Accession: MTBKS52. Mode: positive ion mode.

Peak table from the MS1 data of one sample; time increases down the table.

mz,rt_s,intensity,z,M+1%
592.043,318,4.4e1,-,-
1242.363,318,3.7e1,1,41
731.255,318,1.7e1,-,-
605.081,319,1.6e1,-,-
757.183,319,5.6e1,-,-
592.051,319,5.1e1,-,-
748.232,319,1.7e1,-,-
830.171,320,5.6e1,-,-
636.040,320,2.1e1,-,-
584.371,320,4.6e1,-,-
1000.238,320,1.5e1,-,-
507.105,321,6.5e1,-,-
209.151,321,2.0e1,-,-
351.069,321,4.6e1,-,-
393.182,321,4.4e1,-,-
801.201,321,3.2e1,-,-
133.101,322,8.1e1,-,-
416.257,322,5.9e1,-,-
137.095,322,3.4e1,-,-
993.263,322,2.6e1,-,-
159.116,322,1.8e1,-,-
479.289,322,1.7e1,-,-
223.130,323,3.6e1,-,-
112.013,323,2.3e1,-,-
523.141,323,1.6e1,-,-
835.242,324,6.9e1,-,-
837.230,324,2.5e1,-,-
141.957,324,3.8e1,-,-
113.964,326,5.8e1,-,-
111.982,327,1.7e1,-,-
641.167,328,2.1e1,-,-
128.951,328,4.8e1,-,-
422.082,328,2.9e1,-,-
685.165,328,2.7e1,1,37
772.202,328,2.3e1,-,-
660.185,329,5.4e1,-,-
392.249,329,4.3e1,-,-
509.131,330,4.5e1,-,-
141.960,330,4.4e1,-,-
115.966,330,1.6e1,-,-
